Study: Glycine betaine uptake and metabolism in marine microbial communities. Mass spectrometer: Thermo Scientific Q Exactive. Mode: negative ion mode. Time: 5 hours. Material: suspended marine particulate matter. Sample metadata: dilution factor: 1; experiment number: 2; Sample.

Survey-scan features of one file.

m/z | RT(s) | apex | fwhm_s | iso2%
72.008 | 310 | 1.3e5 | 17 | -
114.935 | 312 | 6.2e5 | 38 | -
120.056 | 312 | 5.5e5 | 5 | -
121.051 | 312 | 5.3e5 | 5 | -
105.045 | 312 | 5.1e5 | 4 | -
131.035 | 312 | 4.9e5 | 5 | -
118.040 | 312 | 4.4e5 | 4 | -
133.051 | 312 | 4.0e5 | 7 | -
157.051 | 312 | 3.5e5 | 5 | -
163.062 | 312 | 3.2e5 | 8 | -
144.056 | 312 | 2.5e5 | 13 | -
177.078 | 312 | 2.0e5 | 13 | -
175.062 | 312 | 1.9e5 | 8 | -
165.019 | 313 | 3.0e5 | 86 | -
162.067 | 313 | 2.1e5 | 18 | -
138.066 | 313 | 1.6e5 | 9 | -
61.027 | 314 | 3.3e5 | 10 | -
111.055 | 314 | 2.4e5 | 14 | -
60.870 | 318 | 7.0e5 | 7 | -
94.029 | 318 | 3.2e5 | 17 | -
137.940 | 318 | 1.4e5 | 48 | -
154.087 | 318 | 1.3e5 | 17 | -
60.980 | 319 | 3.6e5 | 24 | -
95.979 | 319 | 1.8e5 | 99 | -
61.017 | 320 | 6.7e5 | 6 | -
164.035 | 320 | 1.9e5 | 78 | -
261.097 | 321 | 3.8e5 | 30 | -
61.004 | 321 | 3.2e5 | 16 | -
61.027 | 322 | 3.1e5 | 14 | -
134.035 | 322 | 2.5e5 | 10 | -
114.019 | 322 | 2.3e5 | 5 | -
110.035 | 322 | 1.8e5 | 14 | -
99.019 | 322 | 1.8e5 | 14 | -
87.019 | 322 | 9.5e4 | 6 | -
132.056 | 323 | 7.4e5 | 4 | -
91.029 | 323 | 6.3e5 | 4 | -
186.078 | 323 | 3.8e5 | 9 | -
136.051 | 323 | 3.6e5 | 8 | -
159.067 | 323 | 3.4e5 | 21 | -
147.067 | 323 | 3.3e5 | 21 | -
124.051 | 323 | 2.8e5 | 14 | -
122.035 | 323 | 2.1e5 | 6 | -
114.935 | 324 | 6.2e5 | 8 | -
115.039 | 324 | 1.1e5 | 10 | -
90.970 | 324 | 9.4e4 | 5 | -
60.870 | 325 | 5.8e5 | 6 | -
228.038 | 325 | 2.1e5 | 11 | -
92.049 | 325 | 1.5e5 | 23 | -
100.039 | 325 | 1.0e5 | 6 | -
325.185 | 325 | 1.1e5 | 13 | -
134.046 | 326 | 6.6e5 | 23 | -
210.059 | 326 | 1.3e5 | 10 | -
102.055 | 326 | 9.0e4 | 7 | -
137.044 | 327 | 3.1e5 | 16 | -
80.011 | 327 | 1.8e5 | 102 | -
74.993 | 328 | 1.3e5 | 5 | -
133.051 | 329 | 3.2e5 | 5 | -
227.202 | 329 | 1.5e5 | 47 | -
130.040 | 330 | 3.6e5 | 11 | -
120.056 | 330 | 3.5e5 | 5 | -
105.045 | 330 | 3.1e5 | 5 | -
118.040 | 330 | 2.8e5 | 7 | -
121.051 | 330 | 2.7e5 | 13 | -
131.035 | 330 | 2.5e5 | 4 | -
107.024 | 330 | 1.6e5 | 12 | -
114.935 | 331 | 6.1e5 | 8 | -
199.037 | 331 | 1.5e5 | 19 | -
228.034 | 332 | 2.2e5 | 38 | -
135.043 | 334 | 1.0e5 | 8 | -
89.023 | 335 | 5.6e5 | 45 | -
112.998 | 336 | 9.5e4 | 28 | -
339.904 | 336 | 4.3e5 | 183 | -
61.001 | 339 | 7.7e5 | 6 | -
60.870 | 340 | 7.7e5 | 19 | -
114.935 | 342 | 5.9e5 | 6 | -
210.059 | 342 | 1.3e5 | 8 | -
120.056 | 344 | 4.2e5 | 9 | -
157.051 | 344 | 2.7e5 | 6 | -
118.040 | 344 | 2.6e5 | 14 | -
159.067 | 344 | 2.3e5 | 6 | -
91.029 | 345 | 5.7e5 | 10 | -
114.019 | 345 | 1.8e5 | 34 | -
110.035 | 345 | 1.4e5 | 6 | -
96.056 | 345 | 1.4e5 | 6 | -
239.140 | 345 | 1.4e5 | 35 | -
172.007 | 346 | 1.3e5 | 12 | -
65.013 | 347 | 7.6e5 | 6 | -
92.024 | 347 | 4.8e5 | 6 | -
99.019 | 347 | 1.9e5 | 21 | -
95.024 | 347 | 1.2e5 | 13 | -
294.904 | 347 | 1.1e5 | 15 | -
167.057 | 347 | 8.4e4 | 7 | -
560.876 | 348 | 1.4e5 | 29 | -
122.967 | 348 | 1.2e5 | 16 | -
111.055 | 348 | 2.5e5 | 16 | -
154.087 | 350 | 1.5e5 | 16 | -
88.003 | 350 | 1.2e5 | 18 | -
100.039 | 350 | 1.2e5 | 9 | -
228.932 | 351 | 2.4e5 | 57 | -
123.901 | 352 | 1.4e5 | 23 | -
141.001 | 352 | 1.3e5 | 7 | -
82.040 | 353 | 6.3e5 | 8 | -
114.935 | 353 | 6.1e5 | 11 | -
92.024 | 353 | 4.8e5 | 4 | -
121.051 | 353 | 3.8e5 | 17 | -
68.013 | 353 | 3.6e5 | 12 | -
81.045 | 353 | 3.6e5 | 5 | -
186.078 | 353 | 3.4e5 | 6 | -
163.062 | 353 | 3.4e5 | 16 | -
61.027 | 353 | 3.0e5 | 25 | -
147.067 | 353 | 2.3e5 | 10 | -
124.051 | 353 | 2.2e5 | 15 | -
138.066 | 353 | 2.2e5 | 10 | -
87.008 | 353 | 1.5e5 | 11 | -
135.065 | 354 | 1.5e5 | 20 | -
239.140 | 354 | 1.1e5 | 15 | -
115.039 | 357 | 1.2e5 | 11 | -
60.870 | 358 | 6.2e5 | 6 | -
325.185 | 358 | 1.3e5 | 29 | -
96.976 | 360 | 1.1e5 | 9 | -
60.978 | 360 | 2.7e5 | 6 | -
311.169 | 360 | 1.3e5 | 58 | -
297.153 | 360 | 9.8e4 | 6 | -
227.202 | 361 | 1.6e5 | 29 | -
172.957 | 361 | 1.4e5 | 24 | -
61.036 | 362 | 3.6e5 | 41 | -
60.957 | 362 | 2.9e5 | 17 | -
115.039 | 363 | 1.2e5 | 5 | -
87.019 | 364 | 1.0e5 | 10 | -
281.998 | 364 | 9.9e4 | 6 | -
76.969 | 365 | 2.9e5 | 194 | -
87.008 | 367 | 8.7e4 | 8 | -
228.030 | 368 | 1.9e5 | 21 | -
61.004 | 369 | 3.0e5 | 14 | -
216.025 | 369 | 1.2e5 | 13 | -
114.935 | 370 | 5.6e5 | 13 | -
60.979 | 370 | 2.5e5 | 45 | -
193.050 | 370 | 2.2e5 | 57 | -
91.029 | 371 | 5.1e5 | 5 | -
61.017 | 371 | 4.6e5 | 6 | -
145.051 | 371 | 2.6e5 | 8 | -
163.062 | 371 | 1.9e5 | 4 | -
102.055 | 375 | 9.1e4 | 6 | -
60.870 | 376 | 7.5e5 | 7 | -
114.935 | 376 | 5.7e5 | 7 | -
60.957 | 376 | 3.7e5 | 64 | -
145.051 | 377 | 7.4e5 | 6 | -
163.062 | 377 | 7.1e5 | 6 | -
65.013 | 377 | 6.8e5 | 7 | -
92.024 | 377 | 6.6e5 | 6 | -
133.051 | 377 | 5.9e5 | 9 | -
148.051 | 377 | 5.4e5 | 5 | -
81.045 | 377 | 4.9e5 | 5 | -
150.067 | 377 | 3.9e5 | 9 | -
177.078 | 377 | 3.8e5 | 6 | -
123.055 | 377 | 3.8e5 | 9 | -
173.083 | 377 | 3.1e5 | 10 | -
138.066 | 377 | 3.1e5 | 6 | -
111.055 | 377 | 3.1e5 | 6 | -
162.078 | 377 | 2.8e5 | 6 | -
100.984 | 377 | 2.6e5 | 127 | -
110.035 | 377 | 2.1e5 | 8 | -
189.078 | 377 | 1.9e5 | 6 | -
216.089 | 377 | 1.8e5 | 6 | -
95.024 | 377 | 1.7e5 | 13 | -
171.067 | 378 | 7.5e5 | 4 | -
121.051 | 378 | 6.9e5 | 7 | -
120.056 | 378 | 6.1e5 | 9 | -
131.035 | 378 | 5.5e5 | 9 | -
105.045 | 378 | 4.9e5 | 8 | -
118.040 | 378 | 4.8e5 | 9 | -
186.078 | 378 | 4.7e5 | 5 | -
147.067 | 378 | 4.5e5 | 6 | -
159.067 | 378 | 4.4e5 | 8 | -
157.051 | 378 | 4.0e5 | 10 | -
136.051 | 378 | 3.9e5 | 10 | -
134.035 | 378 | 3.7e5 | 6 | -
122.035 | 378 | 3.5e5 | 6 | -
90.009 | 378 | 2.9e5 | 6 | -
162.067 | 378 | 2.8e5 | 8 | -
198.078 | 378 | 2.7e5 | 9 | -
146.071 | 378 | 2.6e5 | 6 | -
144.056 | 378 | 2.5e5 | 6 | -
119.061 | 378 | 2.3e5 | 6 | -
135.067 | 378 | 2.0e5 | 5 | -
121.040 | 378 | 2.0e5 | 9 | -
96.056 | 378 | 1.9e5 | 10 | -
108.056 | 378 | 1.8e5 | 8 | -
200.094 | 378 | 1.7e5 | 7 | -
228.026 | 379 | 2.0e5 | 44 | -
107.024 | 380 | 2.0e5 | 6 | -
154.087 | 380 | 1.5e5 | 57 | -
72.008 | 380 | 1.3e5 | 13 | -
100.039 | 380 | 9.5e4 | 6 | -
96.976 | 380 | 9.2e4 | 5 | -
80.011 | 381 | 1.8e5 | 85 | -
87.008 | 381 | 1.1e5 | 13 | -
61.017 | 382 | 4.6e5 | 16 | -
213.089 | 382 | 1.6e5 | 7 | -
74.993 | 382 | 1.5e5 | 31 | -
188.939 | 382 | 1.5e5 | 38 | -
239.140 | 383 | 1.6e5 | 38 | -
115.039 | 384 | 1.1e5 | 12 | -
114.935 | 384 | 5.3e5 | 11 | -
146.965 | 384 | 1.1e5 | 8 | -
61.005 | 385 | 2.8e5 | 13 | -
96.008 | 387 | 1.1e5 | 7 | -
123.901 | 387 | 1.0e5 | 6 | -
61.036 | 388 | 3.0e5 | 22 | -
65.013 | 390 | 7.6e5 | 7 | -
92.024 | 390 | 6.4e5 | 6 | -
81.045 | 390 | 2.9e5 | 20 | -
177.077 | 390 | 2.5e5 | 7 | -
228.932 | 391 | 1.7e5 | 52 | -
61.027 | 393 | 3.1e5 | 34 | -
214.081 | 395 | 2.2e5 | 9 | -
210.059 | 395 | 2.2e5 | 15 | -
92.049 | 395 | 1.5e5 | 48 | -
112.998 | 395 | 1.4e5 | 35 | -
102.055 | 395 | 8.9e4 | 6 | -
95.024 | 397 | 2.4e5 | 9 | -
114.019 | 397 | 2.4e5 | 18 | -
194.905 | 397 | 1.8e5 | 36 | -
560.876 | 399 | 1.9e5 | 8 | -
175.062 | 399 | 1.8e5 | 9 | -
96.976 | 399 | 8.5e4 | 9 | -
227.201 | 400 | 1.3e5 | 9 | -
145.051 | 401 | 7.6e5 | 7 | -
171.067 | 401 | 5.5e5 | 5 | -
82.029 | 401 | 4.5e5 | 4 | -
186.078 | 401 | 4.4e5 | 7 | -
150.066 | 401 | 4.2e5 | 10 | -
122.035 | 401 | 3.6e5 | 9 | -
99.019 | 401 | 3.5e5 | 10 | -
124.051 | 401 | 3.3e5 | 18 | -
138.066 | 401 | 3.2e5 | 6 | -
162.067 | 401 | 2.3e5 | 9 | -
97.040 | 401 | 2.3e5 | 9 | -
135.067 | 401 | 1.6e5 | 6 | -
325.185 | 401 | 1.3e5 | 18 | -
125.035 | 401 | 1.2e5 | 7 | -
60.870 | 403 | 5.6e5 | 15 | -
61.002 | 403 | 4.9e5 | 7 | -
61.017 | 403 | 4.3e5 | 12 | -
126.997 | 404 | 6.1e5 | 17 | -
88.003 | 404 | 8.6e4 | 7 | -
129.091 | 405 | 1.4e5 | 57 | -
141.001 | 406 | 1.1e5 | 26 | -
79.956 | 406 | 1.0e5 | 9 | -
115.039 | 406 | 9.6e4 | 10 | -
92.024 | 407 | 5.5e5 | 4 | -
145.051 | 407 | 5.2e5 | 4 | -
114.935 | 408 | 4.8e5 | 10 | -
117.055 | 408 | 1.0e5 | 7 | -
186.965 | 408 | 9.5e4 | 7 | -
164.035 | 409 | 1.7e5 | 46 | -
135.030 | 409 | 1.3e5 | 26 | -
146.965 | 409 | 1.2e5 | 27 | -
61.017 | 410 | 6.1e5 | 17 | -
87.008 | 410 | 1.2e5 | 12 | -
252.938 | 410 | 7.8e4 | 5 | -
115.075 | 412 | 3.8e5 | 59 | -
188.093 | 412 | 9.4e4 | 4 | -
225.089 | 412 | 9.3e4 | 8 | -
208.061 | 412 | 8.3e4 | 7 | -
174.078 | 412 | 6.9e4 | 8 | -
126.986 | 413 | 1.9e5 | 23 | -
125.994 | 413 | 1.1e5 | 23 | -
89.023 | 413 | 9.1e4 | 4 | -
102.055 | 414 | 9.9e4 | 14 | -
238.128 | 414 | 8.9e4 | 11 | -
105.045 | 415 | 5.6e5 | 7 | -
131.035 | 415 | 5.5e5 | 8 | -
118.040 | 415 | 5.2e5 | 7 | -
92.024 | 415 | 4.9e5 | 5 | -
110.035 | 415 | 4.5e5 | 5 | -
148.051 | 415 | 3.9e5 | 6 | -
186.078 | 415 | 3.2e5 | 13 | -
138.066 | 415 | 3.0e5 | 4 | -
95.024 | 415 | 3.0e5 | 4 | -
124.051 | 415 | 2.7e5 | 6 | -
65.997 | 415 | 2.7e5 | 8 | -
60.957 | 415 | 2.5e5 | 34 | -
146.071 | 415 | 2.2e5 | 6 | -
162.078 | 415 | 1.8e5 | 8 | -
560.877 | 415 | 1.8e5 | 21 | -
137.035 | 415 | 1.6e5 | 6 | -
177.078 | 415 | 1.5e5 | 5 | -
112.985 | 415 | 1.2e5 | 6 | -
161.083 | 415 | 1.0e5 | 8 | -
114.935 | 415 | 5.0e5 | 6 | -
60.870 | 415 | 3.3e5 | 4 | -
202.073 | 415 | 1.4e5 | 9 | -
123.901 | 415 | 1.2e5 | 27 | -
60.978 | 416 | 1.1e5 | 5 | -
137.940 | 417 | 1.1e5 | 34 | -
122.966 | 418 | 1.3e5 | 32 | -
61.005 | 419 | 2.0e5 | 15 | -
172.957 | 419 | 1.0e5 | 29 | -
114.019 | 420 | 2.1e5 | 17 | -
60.978 | 420 | 2.0e5 | 14 | -
125.035 | 420 | 1.8e5 | 12 | -
145.051 | 421 | 7.0e5 | 8 | -
122.035 | 421 | 6.9e5 | 4 | -
136.051 | 421 | 6.7e5 | 4 | -
134.035 | 421 | 6.5e5 | 4 | -
131.035 | 421 | 5.7e5 | 5 | -
147.067 | 421 | 5.5e5 | 4 | -
148.051 | 421 | 5.4e5 | 4 | -
150.066 | 421 | 5.0e5 | 4 | -
157.051 | 421 | 4.2e5 | 5 | -
159.067 | 421 | 3.7e5 | 4 | -
175.062 | 421 | 3.7e5 | 4 | -
108.019 | 421 | 3.4e5 | 6 | -
162.067 | 421 | 3.3e5 | 6 | -
177.078 | 421 | 3.0e5 | 3 | -
146.072 | 421 | 2.9e5 | 7 | -
135.067 | 421 | 2.6e5 | 5 | -
189.078 | 421 | 2.5e5 | 7 | -
161.046 | 421 | 2.5e5 | 3 | -
172.062 | 421 | 2.3e5 | 4 | -
149.046 | 421 | 2.3e5 | 10 | -
133.040 | 421 | 1.8e5 | 11 | -
137.035 | 421 | 1.8e5 | 6 | -
96.008 | 421 | 1.4e5 | 15 | -
72.992 | 421 | 1.1e5 | 14 | -
160.051 | 421 | 1.1e5 | 7 | -
88.003 | 421 | 9.6e4 | 15 | -
120.056 | 422 | 6.3e5 | 8 | -
118.040 | 422 | 6.1e5 | 5 | -
171.067 | 422 | 5.5e5 | 5 | -
105.045 | 422 | 5.4e5 | 8 | -
130.040 | 422 | 4.6e5 | 10 | -
202.073 | 422 | 2.2e5 | 5 | -
173.046 | 422 | 1.8e5 | 7 | -
200.094 | 422 | 1.7e5 | 6 | -
183.067 | 422 | 1.0e5 | 7 | -
60.967 | 423 | 5.5e5 | 4 | -
114.935 | 423 | 4.3e5 | 33 | -
180.957 | 423 | 1.2e5 | 10 | -
188.939 | 423 | 1.2e5 | 7 | -
107.037 | 423 | 1.0e5 | 7 | -
96.056 | 425 | 1.7e5 | 15 | -
82.040 | 426 | 6.6e5 | 5 | -
68.013 | 426 | 4.6e5 | 6 | -
82.029 | 426 | 4.2e5 | 6 | -
111.055 | 426 | 3.1e5 | 11 | -
65.997 | 426 | 3.0e5 | 15 | -
134.071 | 426 | 1.2e5 | 8 | -
190.073 | 427 | 7.6e4 | 7 | -
60.982 | 428 | 6.1e5 | 8 | -
163.896 | 428 | 1.0e5 | 5 | -
87.008 | 428 | 9.6e4 | 6 | -
61.002 | 429 | 7.1e5 | 6 | -
61.002 | 430 | 2.6e5 | 7 | -
72.008 | 431 | 1.4e5 | 36 | -
72.992 | 431 | 1.2e5 | 9 | -
92.024 | 431 | 5.1e5 | 4 | -
222.765 | 431 | 4.8e5 | 10 | -
220.767 | 431 | 2.2e5 | 9 | -
60.957 | 432 | 2.4e5 | 7 | -
356.876 | 432 | 1.5e5 | 8 | -
115.039 | 432 | 1.1e5 | 13 | -
87.019 | 432 | 1.0e5 | 8 | -
60.973 | 436 | 1.6e5 | 22 | -
358.874 | 436 | 9.8e4 | 8 | -
105.045 | 437 | 6.9e5 | 4 | -
157.051 | 437 | 6.3e5 | 5 | -
159.067 | 437 | 5.5e5 | 8 | -
133.051 | 437 | 5.3e5 | 5 | -
147.067 | 437 | 4.7e5 | 8 | -
61.017 | 437 | 4.6e5 | 39 | -
198.078 | 437 | 4.5e5 | 3 | -
163.062 | 437 | 4.2e5 | 5 | -
144.056 | 437 | 3.6e5 | 7 | -
189.078 | 437 | 3.5e5 | 5 | -
61.006 | 437 | 2.2e5 | 10 | -
61.010 | 437 | 1.9e5 | 14 | -
219.898 | 437 | 8.8e4 | 7 | -
176.849 | 438 | 1.1e5 | 8 | -
60.979 | 440 | 2.6e5 | 9 | -
169.849 | 441 | 3.3e5 | 45 | -
390.822 | 441 | 2.1e5 | 33 | -
80.011 | 441 | 1.8e5 | 7 | -
265.738 | 442 | 1.8e5 | 21 | -
137.940 | 442 | 1.2e5 | 7 | -
61.027 | 443 | 3.5e5 | 24 | -
221.896 | 443 | 2.7e5 | 17 | -
193.050 | 443 | 1.3e5 | 15 | -
60.870 | 444 | 6.8e5 | 13 | -
266.735 | 444 | 5.1e5 | 21 | -
181.842 | 444 | 2.2e5 | 33 | -
284.734 | 444 | 1.3e5 | 10 | -
223.894 | 444 | 1.3e5 | 23 | -
128.034 | 445 | 3.8e5 | 49 | -
392.820 | 446 | 3.2e5 | 20 | -
224.763 | 446 | 3.2e5 | 44 | -
61.004 | 446 | 1.9e5 | 10 | -
87.008 | 446 | 1.3e5 | 12 | -
82.040 | 447 | 6.4e5 | 20 | -
